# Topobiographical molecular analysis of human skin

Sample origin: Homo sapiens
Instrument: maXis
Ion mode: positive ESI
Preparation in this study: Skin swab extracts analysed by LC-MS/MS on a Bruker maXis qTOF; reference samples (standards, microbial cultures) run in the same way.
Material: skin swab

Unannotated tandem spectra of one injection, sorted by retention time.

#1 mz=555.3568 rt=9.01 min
  Ion m/z  height %
 539.4224         9
 531.7559         9
 347.7825         8
 241.2433         8
 212.1675         8
 207.0240         9
 179.1000         9
 178.0939         8
 177.0898       100
 155.1359         8
 146.9970         9
 141.1118         8
 123.9358         8
 123.1160         8
 123.0389         8
 113.0612        10
 108.0879         8
 105.0323        16

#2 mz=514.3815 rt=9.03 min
  Ion m/z  height %
 477.2998         9
 470.3486        13
 470.2404         7
 469.3398        13
 422.3962         6
 403.1703         7
 377.1994        12
 365.1256        14
 329.1830        22
 316.1692        10
 315.1692        31
 193.0179         6
 178.0957         6
 177.0884        72
 176.0176         6
 175.0133       100
 122.0726         6
 105.0313        17

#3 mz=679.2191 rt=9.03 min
  Ion m/z  height %
 664.4518         5
 663.4487        20
 496.2675         3
 495.2644         4
 439.1998         6
 383.1386         7
 366.1360        23
 365.1333       100
 338.1048        11
 337.1018        52
 327.0787         5
 283.2637         4

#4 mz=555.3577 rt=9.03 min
  Ion m/z  height %
 552.5049         8
 481.9792         6
 438.3407         6
 396.4005         6
 372.0966         6
 337.0995        10
 299.2442         6
 255.2314         6
 239.0866         6
 178.0940        28
 177.0888       100
 174.9339         6
 167.0648         6
 146.0872         6
 145.9719         6
 141.1091         8
 123.0410         6
 105.0321        33

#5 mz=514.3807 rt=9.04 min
  Ion m/z  height %
 470.3463        18
 469.3397        32
 378.2107        10
 377.1864        13
 364.9064         7
 329.1853        39
 317.1803         8
 316.1680        14
 315.1690        25
 255.1187        27
 193.0251        14
 181.0463         8
 178.0906        12
 177.0892        55
 176.0137        12
 175.0129       100
 162.9861         8
 105.0321        15

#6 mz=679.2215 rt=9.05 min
  Ion m/z  height %
 664.4565         5
 663.4567         6
 439.1998         5
 383.1412         7
 367.1388         5
 366.1364        17
 365.1337       100
 338.1068         9
 337.1022        42
 327.0727         4
 283.2571         3
 261.1115         4

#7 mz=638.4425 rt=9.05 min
  Ion m/z  height %
 636.4927        85
 635.9881        70
 635.5502         8
 635.4871       100
 630.4565         7
 629.4586         9
 627.9760        13
 627.4793         7
 626.9718        33
 369.2536         7
 337.1043         7
 325.1973         6
 233.1714        10
 231.1925        15
 175.1303         6
 137.1381         7
 117.0900        12
 115.1091         8

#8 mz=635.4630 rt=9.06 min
  Ion m/z  height %
 633.5330        16
 633.4304        22
 632.9856        16
 630.4447        22
 629.4539        38
 628.4880        39
 627.9812        84
 627.4755       100
 626.9745        99
 337.1013        41
 233.1715        29
 231.1948        30
 174.1558        15
 173.1518        63
 141.1112        18
 117.0900        22
 115.1083        45
 115.0721        15

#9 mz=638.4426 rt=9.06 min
  Ion m/z  height %
 636.4901        60
 635.9867        78
 635.4860       100
 630.4587         7
 629.9548         6
 629.4487        10
 627.9709        11
 627.4739        15
 626.9708        23
 371.2358         5
 337.1009         9
 269.7162         5
 231.1915        10
 175.1320        11
 173.1503        17
 117.0877         7
 115.1108         9
 101.0925         6

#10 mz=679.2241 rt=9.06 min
  Ion m/z  height %
 663.4511         7
 439.2061         3
 384.1420         3
 383.1367         7
 367.1377         5
 366.1372        29
 365.1337       100
 338.1070        11
 337.1023        58
 283.2596         5

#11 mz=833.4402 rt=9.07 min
  Ion m/z  height %
 831.6502         4
 763.5268         3
 605.3731         3
 519.3665        13
 487.8239         3
 470.3582         3
 469.3292         5
 441.3096         3
 367.1414        10
 366.1365        33
 365.1329       100
 333.9378         4
 278.2114         3
 245.9382         4
 233.1788         4
 184.0373         3
 181.0851         4
 157.1183         3

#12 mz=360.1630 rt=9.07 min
  Ion m/z  height %
 164.0759        11
 163.0739       100
 105.0318        26

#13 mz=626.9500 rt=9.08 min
  Ion m/z  height %
 625.1288        30
 624.7986        34
 624.4400        25
 623.4401        87
 369.2669        26
 359.2706        23
 347.2811        25
 337.1056        22
 327.7570        34
 299.2423        22
 298.7304        23
 289.2397        48
 233.1707        29
 231.1947        37
 214.1544        29
 173.1518       100
 117.0891        59
 115.1105        40

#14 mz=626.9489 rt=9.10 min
  Ion m/z  height %
 625.1301        31
 623.4408        39
 619.1127        23
 337.1003        26
 328.2585        24
 327.7578        34
 309.2756        22
 301.2216        34
 298.7357        38
 289.2338        46
 270.2200        23
 269.7148        82
 243.1740        44
 233.1738        37
 231.1943        87
 173.1507       100
 117.0870        39
 115.1101        34

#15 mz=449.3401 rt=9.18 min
  Ion m/z  height %
 433.3341        14
 433.2083        21
 413.3495        16
 371.1384        16
 367.1078        16
 366.1336        25
 365.1356       100
 332.2286        16
 312.2767        16
 311.2804        14
 281.1324        16
 277.9294        17
 239.1388        16
 223.1216        16
 213.2113        18
 158.9653        16
 156.1106        18

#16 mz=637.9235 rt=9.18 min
  Ion m/z  height %
 635.9887        87
 635.4868       100
 635.4492        73
 629.4518        12
 627.9734         7
 627.4747        15
 626.9713        22
 509.3064         4
 338.1086         6
 337.0998         5
 298.7377         6
 289.2361         4
 233.1732         5
 231.1894         5
 175.1289         5
 173.1509        12
 117.0892         5
 115.1103        11

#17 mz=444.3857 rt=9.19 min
  Ion m/z  height %
 428.3891         4
 427.3752        11
 310.2793        27
 309.2763       100
 121.0992         3

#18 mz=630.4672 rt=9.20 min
  Ion m/z  height %
 628.4592        10
 614.4648        12
 613.4641        32
 487.3281        12
 469.3037        11
 365.1480        10
 342.2670        16
 341.2656       100
 309.2802        10
 284.2593        15
 283.2610        31
 281.2441         9
 269.2076         9
 255.1930        15
 231.1932        16
 215.1282        17
 111.0426        12
 101.0605        18

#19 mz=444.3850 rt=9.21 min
  Ion m/z  height %
 442.3164         5
 428.3827         6
 427.3800        12
 371.3186         4
 369.2451         4
 311.2822         9
 310.2793        21
 309.2760       100
 308.8888         4
 265.2488         6
 247.2401         6
 211.0714         4
 163.1324         7
 145.1196         7
 122.0990         4
 107.9619         5
 105.0383         4
 100.1134         5

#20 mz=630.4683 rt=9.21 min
  Ion m/z  height %
 615.4570        14
 614.4722        26
 613.4660        74
 487.3217        20
 469.3148        16
 365.1242        19
 343.1573        18
 342.2711        35
 341.2657       100
 337.1116        17
 295.2586        18
 283.2614        62
 281.2498        22
 237.1631        16
 233.1738        17
 129.0522        41
 127.1502        14
 111.0413        43

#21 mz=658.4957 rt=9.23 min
  Ion m/z  height %
 656.4886        27
 613.4742        19
 529.3292        25
 469.3177        45
 427.3181        20
 365.1343        67
 337.1034        32
 311.2902        29
 310.2776        42
 309.2734       100
 301.2287        20
 283.2544        23
 272.1891        19
 270.2465        21
 269.2453        31
 243.1752        24
 157.1159        19
 117.0912        20

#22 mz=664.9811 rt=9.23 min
  Ion m/z  height %
 663.4657        34
 662.6270        56
 661.8552        31
 661.5568        31
 659.9744        32
 658.8206        31
 656.5015        33
 655.9878        44
 379.2450        39
 366.1395        56
 365.1341       100
 353.1983        28
 337.1019        35
 312.3016        31
 298.7367        53
 175.1313        45
 174.1566        30
 115.1090        31

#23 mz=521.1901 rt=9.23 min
  Ion m/z  height %
 519.4590        51
 518.3209        51
 499.8634        68
 480.4051        59
 466.2097        51
 385.0748        57
 365.1288        38
 363.1659        57
 321.1739        51
 313.3248        59
 285.2660        62
 227.1939        54
 227.1280        59
 178.0958        89
 177.0876       100

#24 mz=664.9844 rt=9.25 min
  Ion m/z  height %
 662.4686        14
 661.6067        22
 658.9608        18
 658.4776        23
 658.0316        15
 657.4957        18
 656.4949        83
 656.0009       100
 633.3470        16
 631.5521        22
 366.1383        29
 365.1337        52
 269.7165        14
 231.1900        22
 204.1422        14
 173.1547        31
 117.0909        21
 115.1091        24

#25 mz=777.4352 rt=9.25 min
  Ion m/z  height %
 775.5645        49
 761.6385        44
 637.2909        39
 503.0974        48
 445.1165        48
 418.1842        48
 417.1844       100
 399.1783        75
 385.8009        38
 381.9406        38
 365.1269        39
 330.2352        37
 327.1121        37
 298.2822        37
 234.1721        38
 175.0104        52
 120.9659        37
 105.0348        38

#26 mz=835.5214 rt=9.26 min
  Ion m/z  height %
 832.6087        62
 752.0286        49
 709.4026       100
 653.5952        51
 607.9149        49
 578.3948        55
 542.3394        53
 447.8072        55
 427.2565        55
 400.9660        55
 365.1334        94
 311.3256        55
 311.2899        49
 309.2838        77
 295.0564        47
 261.0676        47
 141.1673        51
 140.0639        51

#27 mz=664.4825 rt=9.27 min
  Ion m/z  height %
 661.6096        19
 658.9661        29
 658.4723        23
 656.9972        25
 656.4945       100
 656.0015        87
 487.3225        17
 386.3047        17
 366.1401        20
 365.1333        48
 337.1030        20
 269.2468        21
 233.1692        31
 231.1948        16
 175.1321        29
 173.1508        59
 117.0891        25
 115.1101        54

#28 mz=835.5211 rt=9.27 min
  Ion m/z  height %
 833.6085        54
 833.5559        71
 709.4100        79
 672.0624        50
 563.3531       100
 526.3646        50
 495.2939        77
 430.8144        48
 311.3044        58
 297.0947        52
 270.7248        52
 261.0739        67
 232.1835        65
 219.2159        48
 167.0700        48
 129.0494        79
 117.0877        52
 117.0705        52

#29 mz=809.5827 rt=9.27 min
  Ion m/z  height %
 807.6960        26
 805.5867        29
 801.1328        53
 801.0927        49
 612.4722        30
 371.2382        31
 365.1322        88
 283.2598       100
 277.2042        24
 231.1961        32
 199.1648        24
 175.1275        23
 173.1517        61
 159.1346        23
 117.0890        38
 115.1108        68
 115.0742        23
 101.1105        24

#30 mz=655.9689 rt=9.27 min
  Ion m/z  height %
 412.3723        37
 411.3592        64
 401.2223        34
 365.1330        48
 339.1110        35
 338.1080        80
 337.1017       100
 310.2819        29
 309.2775        39
 298.7355        40
 290.2336        39
 270.2216        28
 267.0864        34
 233.1694        46
 231.1913        29
 227.1758        28
 173.1499        80
 115.1105        49

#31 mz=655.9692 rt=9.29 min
  Ion m/z  height %
 411.3619        43
 385.7994        35
 361.2256        31
 356.7748        30
 338.1053       100
 337.1018        42
 327.7663        30
 309.2795        66
 301.2135        36
 299.2409        34
 269.2516        56
 233.1686        30
 231.2023        38
 214.1539        34
 175.1349        30
 173.1522        75
 117.0932        34
 115.1083        50

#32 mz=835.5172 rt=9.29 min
  Ion m/z  height %
 833.6175        52
 833.1044        39
 832.6091        52
 831.1602        44
 719.9964        41
 710.4193       100
 709.4044        83
 583.2483        47
 495.2865        42
 365.1407        86
 310.2809        42
 309.2753        47
 303.1951        45
 255.1457        44
 244.9694        39
 201.1111        45
 129.0516        39
 111.0430        38

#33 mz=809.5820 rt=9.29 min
  Ion m/z  height %
 653.4626        29
 496.8584        32
 367.1468        29
 365.2787        30
 365.1367        87
 357.9029        29
 308.2461        32
 284.2627        44
 283.2603        92
 243.1059        30
 234.1872        34
 233.1721        33
 231.1959        79
 217.1162        29
 174.1639        30
 173.1496       100
 159.1409        32
  99.0777        32

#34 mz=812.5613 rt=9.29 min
  Ion m/z  height %
 810.6134        63
 810.1140       100
 809.6136        71
 809.1204         7
 481.3771         7
 480.3874         6
 437.2675         6
 365.1351        15
 289.2282         9
 284.2694        11
 284.0985         6
 283.2589         7
 260.2265         6
 233.1729        12
 231.1967        12
 173.1501         8
 118.0923         6
 117.0865        15

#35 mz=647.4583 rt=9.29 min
  Ion m/z  height %
 645.5840         8
 645.5374         4
 645.4667         7
 644.5756         6
 444.8374         4
 366.1303         5
 365.1305         5
 338.1080         5
 337.1019       100
 309.2766         6
 298.2683         6
 281.2432         9
 275.9510         4
 272.1955         4
 267.2369         4
 266.9532         4
 232.1925         4
 173.1497         7

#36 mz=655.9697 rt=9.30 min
  Ion m/z  height %
 653.4301        37
 356.7774        31
 339.1105        37
 338.1055        60
 337.1036        55
 327.7627        34
 309.2783       100
 301.2107        29
 272.2000        31
 269.7170        34
 234.1780        30
 233.1722        56
 232.2046        28
 231.1936        55
 214.1559        27
 175.1307        40
 173.1514        76
 115.1123        49

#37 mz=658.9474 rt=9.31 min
  Ion m/z  height %
 656.9909        43
 656.6235        20
 656.4939       100
 655.9943        68
 401.2206        19
 365.1353        18
 309.2749        25
 298.7346        22
 289.2364        20
 269.7165        22
 269.2483        26
 233.1720        27
 231.1961        35
 175.1302        18
 174.1553        19
 173.1519        67
 117.0887        25
 115.1100        50

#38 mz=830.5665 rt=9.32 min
  Ion m/z  height %
 828.6375        47
 828.1302        59
 814.5661        77
 813.5702        53
 709.4120        55
 687.4210        60
 541.3609        79
 509.3159        45
 495.3013        43
 367.1544        39
 342.2731        41
 341.2650        68
 327.2484        52
 309.2783        45
 255.1941       100
 201.1139        39
 129.0554        49
 111.0421        77

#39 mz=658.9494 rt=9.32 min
  Ion m/z  height %
 656.9979        66
 656.4957        95
 655.9942        93
 601.4272        33
 365.1359        32
 337.0989        34
 327.7582        45
 310.2818        47
 309.2802        49
 301.2157        29
 298.7370        40
 272.1907        62
 270.2147        45
 269.7184        45
 269.2404        31
 231.1920        99
 174.1531        51
 173.1508       100

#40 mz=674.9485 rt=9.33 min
  Ion m/z  height %
 673.4339         4
 672.4955         3
 671.5062         6
 671.4659         6
 366.1378         4
 365.1336       100
 338.1091         3
 337.1024        61
 284.2629         3
 283.2615        12
 243.0952         5
 173.1520         3

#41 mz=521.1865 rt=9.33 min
  Ion m/z  height %
 519.3958        56
 479.3943       100
 365.1350        53
 316.9174        59
 251.0402        62
 243.9415        79
 105.0688        65
 105.0278        59

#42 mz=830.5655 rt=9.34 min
  Ion m/z  height %
 826.6747        28
 814.5710        34
 813.5720        55
 709.4103        46
 670.4220        29
 669.4229        40
 541.3734        38
 495.2824        28
 485.1051        27
 415.2365        34
 341.2663        88
 298.7286        28
 269.2449        28
 264.8588        36
 255.1902        45
 173.1516        43
 129.0547        71
 111.0426       100

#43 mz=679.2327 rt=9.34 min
  Ion m/z  height %
 367.1387         3
 366.1375        22
 365.1335       100
 338.1050        12
 337.1021        47
 283.2608         3

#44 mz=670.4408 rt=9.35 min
  Ion m/z  height %
 668.4918        19
 667.9906        47
 667.4890       100
 666.9857        89
 658.9714         4
 658.4734         4
 231.1930         5
 173.1512         6
 115.1115         4

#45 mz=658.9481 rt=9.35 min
  Ion m/z  height %
 656.9960        22
 656.4971        87
 655.9921       100
 655.5109        14
 388.2744        14
 337.1012        14
 330.2376        17
 309.2767        63
 301.2128        14
 298.7378        17
 291.2114        14
 272.1949        14
 269.2434        22
 243.1756        22
 233.1728        23
 173.1509        52
 117.0894        14
 115.1105        25

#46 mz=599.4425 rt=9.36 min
  Ion m/z  height %
 597.4750        10
 585.4227        11
 486.7004         8
 441.3189        12
 413.3717        11
 412.3629        45
 411.3607       100
 377.2033         8
 365.1310        18
 303.1571         7
 296.1912        13
 295.1868        17
 267.2317        11
 240.1792         8
 148.0813         8
 136.1156        12
 107.9599         8
  91.9709         9

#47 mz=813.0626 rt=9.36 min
  Ion m/z  height %
 811.1188        36
 810.6169        75
 810.1137       100
 809.6120        80
 806.3914         9
 801.5984        14
 801.1063         8
 480.3919        10
 377.1930        12
 365.1335        19
 349.2635        11
 341.2630         9
 290.2318        10
 289.2356        14
 233.1740        14
 231.1936        19
 173.1526        46
 115.1098        13

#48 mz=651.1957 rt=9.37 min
  Ion m/z  height %
 649.5364         7
 649.4606        12
 411.3611         4
 339.1093         5
 338.1042        20
 337.1031       100
 115.1092         3

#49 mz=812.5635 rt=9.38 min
  Ion m/z  height %
 810.6204        34
 810.1149       100
 809.7274         4
 809.6138        83
 809.1205         4
 808.6946         7
 801.0967         4
 669.4723         4
 371.2332         4
 365.1368         5
 341.2639         6
 284.2560         4
 283.2601        11
 233.1724         8
 231.1941         9
 173.1511        12
 117.0912         7
 115.1101        10

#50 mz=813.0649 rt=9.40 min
  Ion m/z  height %
 811.1234        34
 810.7033         9
 810.6155        61
 810.1163        72
 809.6144       100
 737.5359         7
 541.3620         6
 377.1962         8
 366.1343         8
 365.1348        44
 323.1014         7
 311.2255         7
 291.2133         8
 278.1119         9
 233.1725         7
 173.1517        20
 117.0889        19
 115.1097         8

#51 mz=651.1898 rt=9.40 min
  Ion m/z  height %
 649.5272         6
 649.4625        14
 365.1316         7
 339.1044         4
 338.1043        38
 337.1030       100

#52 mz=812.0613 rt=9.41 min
  Ion m/z  height %
 810.1164        88
 809.6147       100
 809.5015         4
 807.5833         3
 805.3926         4
 802.6072         4
 801.6010         4
 801.0848         3
 429.2824         4
 366.1382        10
 365.1336        24
 347.2786         4
 283.2637        14
 233.1723         6
 231.1912         7
 177.0899         5
 173.1525         6
 108.0839         3

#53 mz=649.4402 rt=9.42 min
  Ion m/z  height %
 647.4315         4
 447.9055         3
 427.1702         3
 365.1281         7
 339.1012         8
 338.1056        22
 337.1035       100
 298.2734         3
 285.8640         3
 270.2246         3
 232.9324         3
 224.1713         4
 155.1038         4
 129.9884         3
 115.1105         3
 105.0363         4

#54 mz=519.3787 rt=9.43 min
  Ion m/z  height %
 453.3821        19
 378.1875        25
 377.1928        41
 366.1342        16
 365.1339        36
 294.1487        18
 263.2178        19
 263.1565        47
 252.0525        21
 227.1908        18
 219.1365        16
 178.0933        35
 177.0890       100
 141.1649        16
 141.1105        16
 132.9862        18
 106.0396        16
 105.0328        39

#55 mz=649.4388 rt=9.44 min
  Ion m/z  height %
 647.4964         3
 601.4369         4
 379.2467         4
 338.1053        23
 337.1022       100
 307.1558         4

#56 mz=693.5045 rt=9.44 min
  Ion m/z  height %
 691.6255        56
 691.5007        75
 689.5542        79
 686.5134        52
 685.0233        73
 669.9664        52
 381.1123        94
 365.1366       100
 330.2387        50
 299.2375        56
 297.2723        67
 287.2607        50
 287.1327        52
 283.2599        79
 231.1909        90
 231.0670        54
 141.1058        52
 117.0891        81

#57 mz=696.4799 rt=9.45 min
  Ion m/z  height %
 694.5303        43
 694.0345        73
 693.5240       100
 686.0217        14
 685.5190         8
 685.0182         9
 483.3552         9
 381.1100        10
 365.1363        16
 353.0791        12
 327.8332         7
 309.2727        11
 271.1077         8
 255.2275         9
 175.1301         7
 173.1533         9
 116.1130         9
 115.1114        10

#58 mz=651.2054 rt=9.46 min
  Ion m/z  height %
 649.4620        18
 648.4652         4
 365.1392         4
 339.1065         4
 338.1044        20
 337.1028       100

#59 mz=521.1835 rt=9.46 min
  Ion m/z  height %
 519.3922       100
 460.3513        22
 365.1230        23
 339.9521        22
 296.8280        23
 256.2425        22
 216.9259        23
 212.1531        27
 210.1222        26
 193.1200        22
 191.9118        28
 177.0934        31
 176.0639        22
 141.1630        39
 134.1074        23
 115.1105        26
 108.0797        29
 105.0321        36

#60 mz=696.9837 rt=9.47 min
  Ion m/z  height %
 695.0312        23
 694.5330        53
 694.0311       100
 693.5269        66
 686.0285         8
 685.5125        11
 685.0167         9
 427.2982         6
 365.1383        10
 353.0826         7
 309.2773        11
 298.7401         8
 269.7172        13
 233.1718        20
 231.1915         7
 174.1576         8
 173.1498        15
 117.0895        12

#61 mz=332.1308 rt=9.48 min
  Ion m/z  height %
 330.2136         5
 315.1964         4
 313.2404         4
 295.1897        10
 279.1907         4
 184.8880         4
 153.1219         5
 150.0637        20
 149.0582       100
 111.0766         4
 107.9641         4
 106.0324         4
 105.0314        35
 104.0646         4

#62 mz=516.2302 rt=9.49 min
  Ion m/z  height %
 499.2294         8
 491.3565         8
 379.3108         8
 378.1964        15
 377.1903        32
 365.1337         8
 293.2015         8
 259.0605         9
 239.1359        12
 178.0950        27
 177.0890       100
 175.1050         8
 175.0137        17
 165.0690         9
 157.1209         8
 141.1153         9
 123.0391         7
 105.0319        31

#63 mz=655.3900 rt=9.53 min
  Ion m/z  height %
 641.5629        20
 542.4039        14
 459.3610        22
 395.3958        13
 378.2050        22
 365.1306        15
 339.1082        15
 338.1073        84
 337.1027        75
 326.7505        14
 312.3010        44
 310.2786        29
 309.3116        21
 309.2771       100
 307.2521        22
 281.2488        15
 178.0896        21
 175.1312        17

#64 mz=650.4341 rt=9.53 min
  Ion m/z  height %
 648.5611         4
 647.5508         4
 647.4893         3
 512.4031         3
 511.4129         7
 378.1924         7
 377.1932         5
 365.1313         4
 339.1066         6
 338.1055        18
 337.1032       100
 312.2904        10
 311.2917        19
 305.1310         4
 178.0915         5
 177.0887        21
 146.0969         3
 105.0344         7

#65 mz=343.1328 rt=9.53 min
  Ion m/z  height %
 341.2648         8
 341.2142         3
 341.1143         4
 327.0841         4
 309.2067         7
 275.2003         5
 265.1436         4
 233.0416         5
 210.1423         5
 190.9078         5
 165.0795         4
 164.0777        13
 163.0734       100
 152.9718         7
 106.0376         6
 105.0317        64
  93.0264         5

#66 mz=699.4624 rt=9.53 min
  Ion m/z  height %
 697.5140        11
 697.0100        51
 696.5074       100
 696.0059        74
 687.9883         4
 337.1030         3
 309.2747        11
 272.1875         4
 243.1742         3
 173.1520         5
 115.1109         4

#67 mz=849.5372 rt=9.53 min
  Ion m/z  height %
 723.4432        91
 709.4264        41
 616.4442        43
 555.3686        53
 522.1945        41
 503.3452        45
 384.1662        43
 371.0964        41
 350.2562        47
 327.7648        40
 323.2606        40
 298.7458        40
 283.2605       100
 272.1956        47
 175.1365        45
 141.1105        38
 121.0992        47
 116.0702        40

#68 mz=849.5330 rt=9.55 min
  Ion m/z  height %
 847.6025        30
 847.1274        33
 846.6078        60
 767.5205        30
 723.4310        53
 414.8183        33
 371.1080        36
 366.1267        32
 297.2769        30
 283.2628       100
 270.2148        30
 267.1872        30
 244.2015        33
 231.0065        34
 221.1364        37
 197.1228        32
 115.1111        34
 115.0699        37

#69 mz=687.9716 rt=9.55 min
  Ion m/z  height %
 686.4255        13
 686.0195        36
 685.5138        32
 685.3841        10
 685.0148       100
 386.3008        11
 365.1394        15
 328.2654        10
 327.7599        13
 298.7366        12
 291.2141        13
 289.2341        12
 269.7177        12
 233.1734        15
 231.1931        26
 175.1311        18
 173.1505        35
 115.1118        23

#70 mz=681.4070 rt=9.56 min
  Ion m/z  height %
 367.1361         5
 366.1367        31
 365.1343       100
 338.1049        11
 337.1026        74
 173.1515         4

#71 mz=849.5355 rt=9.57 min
  Ion m/z  height %
 846.6232        50
 807.9988        58
 724.4244        56
 577.3674        67
 509.3046        81
 477.3032        50
 377.2962        60
 323.2919        75
 284.2582        52
 283.2611       100
 212.1764        60
 191.0838        52
 135.0000        50
 133.0849        52
 129.9975        50
 129.0540        94
 115.1150        48
 101.0606        71

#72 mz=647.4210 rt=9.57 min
  Ion m/z  height %
 645.4640         8
 644.5782         5
 644.5237         5
 394.3057         5
 348.2946         5
 343.2078         6
 339.3220         5
 338.1072        14
 337.1018       100
 283.0641         5
 256.2554         5
 255.1554         5
 254.0750         5
 241.1941         5
 225.0742         6
 213.0809         5
 149.0459         5
 140.0804         5

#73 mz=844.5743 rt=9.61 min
  Ion m/z  height %
 841.6852        70
 841.1010        59
 827.5895        62
 721.3903        43
 555.3774        47
 539.4313        45
 341.2708       100
 301.7156        41
 298.0970        41
 283.1948        41
 272.1959        41
 269.7101        45
 261.0581        47
 233.0802        51
 215.1231        41
 211.1294        45
 175.1393        41
 111.0423        74

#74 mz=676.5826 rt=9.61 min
  Ion m/z  height %
 366.1369        20
 365.1780         4
 365.1340       100
 338.1069         9
 337.1029        54
 283.2638         7
 269.2402         4
 177.0899         3
